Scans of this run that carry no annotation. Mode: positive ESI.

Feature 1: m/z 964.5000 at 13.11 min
MZ;Int. [%]
209.0673;5
210.0843;3
493.2477;26
494.2194;50
495.3071;35
777.4473;15
778.4117;36
779.4183;100
780.3184;5
904.5669;2
929.4373;11
946.4820;15
947.4959;64

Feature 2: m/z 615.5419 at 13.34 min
MZ;Int. [%]
119.0851;1
158.9626;1
191.1063;1
233.1510;1
234.1563;1
256.2606;4
284.2346;1
286.2717;6
294.2591;1
296.2724;1
304.2814;2
312.2674;2
326.2822;1
329.2818;3
330.2784;18
331.2827;1
356.2946;2
433.3411;2
479.2363;2
567.5269;1
615.5438;100

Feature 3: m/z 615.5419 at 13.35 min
MZ;Int. [%]
256.2956;9
286.2293;16
287.3096;8
304.2646;20
312.2709;52
313.2615;14
330.3677;15
356.2538;14
433.3684;32
448.2246;11
479.2353;100
480.2603;18
555.4406;10
559.2639;9
569.1920;8
571.5888;8
580.3757;17
585.3778;23
597.3113;42
598.3215;96
599.3882;27
606.6375;16

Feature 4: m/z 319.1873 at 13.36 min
MZ;Int. [%]
151.0985;8
221.1352;18
233.2099;4
237.1222;3
245.1283;3
249.1281;100
250.0251;3
261.1821;7
262.1948;3
263.1274;25
273.1882;8
277.1418;3
283.2045;2
291.2153;18
301.1841;93

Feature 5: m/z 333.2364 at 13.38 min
MZ;Int. [%]
127.0253;10
149.0879;3
151.0677;5
161.1326;3
163.0678;4
177.1244;4
179.0958;4
191.1281;4
193.1558;3
203.0729;3
205.1535;3
207.1939;3
219.1304;3
221.1127;3
227.1127;3
233.1247;46
235.1085;4
249.1614;10
251.1189;4
259.1095;4
263.1544;40
273.1868;6
275.1920;3
276.1264;3
277.1254;16
287.1914;16
289.1704;3
291.1956;5
297.2835;10
298.2402;3
301.1528;4
303.2079;15
305.2252;12
314.2534;12
315.2115;100
316.1945;8

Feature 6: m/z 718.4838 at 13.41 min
MZ;Int. [%]
184.0426;83
184.9995;2
401.2478;9
418.2294;11
419.2333;4
482.1961;2
509.7702;3
529.1874;2
533.4454;3
573.9211;7
577.5535;54
592.4294;2
601.2443;7
610.0113;18
618.5785;3
628.3242;2
637.6041;5
658.4008;3
664.7988;6
665.4010;4
674.0637;56
675.1333;3
682.1304;2
683.4411;9
688.2419;2
692.9180;4
700.5298;21
701.5126;100
710.0526;81

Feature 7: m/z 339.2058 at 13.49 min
MZ;Int. [%]
239.0611;14
253.0875;3
269.0830;4
277.1458;9
279.1922;4
283.1166;100
295.1311;19
303.2756;5
321.1927;13

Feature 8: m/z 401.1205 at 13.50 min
MZ;Int. [%]
111.0758;2
119.0199;3
128.9632;4
183.0791;7
201.0628;100
217.1369;3
235.1552;3
255.1303;36
257.1311;3
273.1570;4
301.1015;9
311.1165;11
327.0554;5
329.1298;65
331.1908;3
341.1787;4
345.1250;39
355.2665;5
357.1916;8
359.1682;2
363.2860;2
365.2540;5
369.2621;5
371.1990;10
373.2571;5
382.2237;2
383.2154;95
384.1612;6

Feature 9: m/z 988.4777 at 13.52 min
MZ;Int. [%]
235.0016;4
493.2422;50
519.2458;41
569.3174;2
737.3600;11
777.4009;2
803.3763;45
927.6124;6
928.6240;26
953.4769;2
970.8408;12
971.6243;100

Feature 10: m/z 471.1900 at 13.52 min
MZ;Int. [%]
149.0221;54
150.0254;27
151.0267;11
193.0476;4
199.0737;3
200.0776;3
217.0840;30
218.0873;30
219.0898;17
235.0945;16
236.0978;18
237.0998;13
297.0367;4
298.0399;9
299.0425;11
384.1123;4
385.1158;9
401.1196;10
402.1229;38
403.1259;100
427.1362;3
471.1912;30

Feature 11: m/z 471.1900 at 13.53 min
MZ;Int. [%]
149.0041;2
199.0495;4
200.0328;3
235.0594;14
236.0758;15
237.0534;8
304.1412;2
305.1386;3
383.1107;16
384.1106;66
385.1090;100
401.1906;3
402.1230;6
403.0994;10
435.1940;5
453.2518;7
462.4019;4
471.1862;23

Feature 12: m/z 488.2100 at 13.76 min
MZ;Int. [%]
119.0846;8
137.0322;3
146.0525;2
149.0223;8
150.0251;2
174.8445;2
199.0751;4
200.0756;4
201.0804;3
217.0833;4
218.0873;5
235.0946;24
236.0979;23
237.1002;22
260.8000;2
292.7593;2
304.2816;3
305.1632;7
335.2534;6
384.1117;6
385.1165;13
387.2037;5
401.1199;11
402.1227;33
403.1257;100
413.3009;3
417.3293;11
435.1670;3
452.3312;3
471.1880;27

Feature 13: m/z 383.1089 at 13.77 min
MZ;Int. [%]
148.9798;22
217.0504;4
235.0716;11
269.0305;5
297.0345;100
313.1308;2
327.1337;3
347.2226;8
364.2243;2
365.2534;14

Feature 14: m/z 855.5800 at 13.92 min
MZ;Int. [%]
291.1992;3
335.2399;2
793.5907;3
794.5989;14
795.5801;39
837.6407;100
838.5731;77
839.2681;3

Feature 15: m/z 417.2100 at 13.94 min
MZ;Int. [%]
91.0697;4
119.0422;100
120.0417;72
121.0322;19
126.9670;7
127.9651;3
133.0012;5
134.0165;4
151.0315;2
249.1182;2
270.2165;5
277.1275;2
278.0651;6
279.0792;8
281.0880;4
295.0746;5
296.0834;19
297.0825;25
361.1526;5
371.2206;3
381.2212;2
398.3128;2
399.2297;16
400.2345;3
401.0062;3

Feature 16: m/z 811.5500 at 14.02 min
MZ;Int. [%]
291.2027;2
750.5651;5
751.5410;34
793.5999;40
794.5463;100
795.1611;5

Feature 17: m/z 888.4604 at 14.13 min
MZ;Int. [%]
419.2213;10
493.2353;100
493.8658;4
569.2957;9
703.3621;43
736.7678;3
737.3783;30
777.4350;72
870.2767;3
871.4390;17

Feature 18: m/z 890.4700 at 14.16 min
MZ;Int. [%]
419.2000;6
420.2767;7
421.3567;4
493.2398;36
494.2329;76
495.2666;65
570.3433;6
571.3658;4
704.3781;19
705.3959;51
737.6924;5
738.4219;13
739.3651;30
777.4189;4
778.4863;33
779.4347;100
801.4824;5
803.5387;3
827.3279;2
837.3652;2
854.9124;2
855.5656;17
872.5529;17
873.4769;39

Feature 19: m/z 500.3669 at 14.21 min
MZ;Int. [%]
359.2415;100
399.2046;3
482.2875;29
483.3200;27

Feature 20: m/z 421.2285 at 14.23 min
MZ;Int. [%]
147.0092;4
155.0620;6
203.0963;3
221.1583;3
267.2676;2
269.0975;14
281.1596;5
291.0898;35
292.0888;53
315.2181;11
321.1365;100
322.2358;5
328.3474;3
333.2678;4
341.3519;9
347.2122;5
350.3933;3
351.1980;68
358.3623;2
361.1473;4
365.1892;7
375.3019;6
383.2372;4
385.3965;14
389.3186;3
402.3415;2
403.2185;38
404.1529;12

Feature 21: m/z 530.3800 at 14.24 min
MZ;Int. [%]
132.0549;22
387.2455;21
388.2448;16
389.2424;100
390.1358;2
437.1302;4
459.4573;4
495.2505;3
500.8417;8
512.4749;9
513.2186;67
521.4774;10
522.3800;4

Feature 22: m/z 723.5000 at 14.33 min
MZ;Int. [%]
662.5322;3
663.4968;12
705.5929;12
706.4971;100
707.2127;4

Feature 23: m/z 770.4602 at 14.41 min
MZ;Int. [%]
183.9922;8
629.5610;11
710.6157;5
727.5217;3
751.5248;4
752.5445;100
753.5340;47

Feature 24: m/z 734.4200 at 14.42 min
MZ;Int. [%]
183.9909;70
255.2383;4
256.2464;2
549.4835;5
634.8057;2
674.4274;6
699.4324;3
704.4242;3
716.2439;11
717.4071;100
725.5692;25

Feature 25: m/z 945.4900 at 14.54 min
MZ;Int. [%]
191.0948;4
209.1610;4
457.2829;4
458.3098;3
475.2893;20
476.2541;24
493.2452;100
494.2545;97
569.1713;5
570.2975;5
610.4089;2
737.3423;5
738.3843;8
741.4532;6
742.3943;53
759.4656;12
760.4547;58
777.4784;15
778.4293;60
809.7015;4
899.2205;3
901.5590;4
909.8186;6
910.4977;56
927.2189;6
928.4045;34
929.0558;16

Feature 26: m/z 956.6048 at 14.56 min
MZ;Int. [%]
235.0189;17
247.1528;5
273.1779;3
279.0785;7
289.1847;3
291.1686;19
299.1624;3
305.1669;2
317.1980;4
323.0819;4
335.2370;10
343.2159;3
367.1727;3
411.2902;2
455.3295;3
499.2778;3
813.4856;4
896.6289;28
921.4448;3
938.6055;4
939.6292;100

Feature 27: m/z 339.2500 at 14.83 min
MZ;Int. [%]
95.0849;4
97.1008;2
109.1004;5
121.1006;2
123.1160;4
149.1311;3
151.1468;5
233.1491;16
257.1259;3
269.1255;100
283.1230;2
283.1570;3
295.2026;3
303.2268;48
311.1968;3
321.1821;3
321.2758;9

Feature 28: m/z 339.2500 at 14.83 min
MZ;Int. [%]
109.0511;2
123.0631;3
151.1702;7
197.0972;3
227.1540;9
247.2292;3
265.1296;9
269.0903;66
270.0954;2
275.3251;5
279.1800;3
281.2115;2
283.1149;20
285.2841;3
293.2137;9
295.2242;3
297.1693;3
303.1973;44
304.2604;4
311.1976;3
321.2204;100
322.1796;3

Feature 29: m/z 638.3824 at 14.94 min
MZ;Int. [%]
184.0743;4
578.5025;2
619.6232;6
620.4647;100
621.4133;55

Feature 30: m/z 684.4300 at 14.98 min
MZ;Int. [%]
429.0807;10
649.3756;6
666.4109;11
667.4094;100

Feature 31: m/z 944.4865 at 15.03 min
MZ;Int. [%]
325.1374;2
475.2223;2
493.2249;7
549.2783;2
569.3506;4
623.3224;4
643.4034;3
741.4205;5
759.3992;8
777.4030;10
815.4960;4
909.4604;14
926.8685;4
927.4891;100
928.4081;2

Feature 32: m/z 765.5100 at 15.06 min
MZ;Int. [%]
705.5082;100
730.4662;25
747.6103;3
748.4921;83
749.3204;4

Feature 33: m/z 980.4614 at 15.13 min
MZ;Int. [%]
227.0705;11
325.1978;2
493.2369;100
511.2130;61
529.4371;2
569.3000;3
696.2252;3
716.4730;2
737.4516;7
756.3507;3
777.4004;72
795.3878;81
844.6742;3
909.7365;3
927.6733;2
930.7143;2
944.5549;2
945.5793;10
950.6160;3
962.6295;20
963.5718;22

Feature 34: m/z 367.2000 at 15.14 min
MZ;Int. [%]
233.1490;9
261.1439;50
269.1256;11
279.1539;3
297.1203;100
303.2266;9
315.1308;5
331.2214;90
339.2033;7
367.1976;76

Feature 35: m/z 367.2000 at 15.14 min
MZ;Int. [%]
297.1157;88
311.1524;5
331.2166;100
332.2847;2
339.2085;6
348.2733;7
349.2496;20
350.2546;4

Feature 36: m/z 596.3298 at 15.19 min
MZ;Int. [%]
124.9990;4
184.0722;100

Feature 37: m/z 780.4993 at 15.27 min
MZ;Int. [%]
175.0186;2
191.0260;4
235.0443;18
247.1434;5
255.1097;2
273.1664;2
279.0818;7
291.1733;21
299.1221;3
305.1976;2
317.1862;3
323.1048;4
335.1989;12
367.1650;3
411.2211;2
637.3251;6
719.4902;3
720.4988;24
762.6209;5
763.4935;100
764.1586;3

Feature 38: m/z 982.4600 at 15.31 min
MZ;Int. [%]
209.1561;3
226.9595;3
228.2229;3
229.0932;19
493.3047;100
494.3386;28
495.2710;21
511.2868;6
512.2532;8
513.3392;31
662.3080;3
737.3349;7
738.4428;5
739.5167;7
777.5018;77
778.5139;11
779.5169;47
796.4323;10
797.4583;76
895.4042;5
896.4740;14
947.7407;2
964.4727;8
965.5516;9

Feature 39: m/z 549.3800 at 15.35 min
MZ;Int. [%]
506.2482;15
514.3804;23
531.3453;6
532.3795;100
540.9007;12

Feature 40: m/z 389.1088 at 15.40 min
MZ;Int. [%]
107.9048;11
112.9858;10
241.8170;12
270.2756;25
303.1263;12
315.2271;20
333.9894;10
341.2943;11
351.2039;77
352.2062;43
353.2008;100

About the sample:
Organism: Homo sapiens
Mass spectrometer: LTQ Orbitrap Velos
Preparation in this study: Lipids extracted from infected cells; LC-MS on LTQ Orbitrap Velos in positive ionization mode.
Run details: dose: MOI 5; time: 36 h post-infection; strain: 2B4; method: lipidomics, positive ionization, LTQ Orbitrap Velos; treatment: mock infection; material: cells
Dataset: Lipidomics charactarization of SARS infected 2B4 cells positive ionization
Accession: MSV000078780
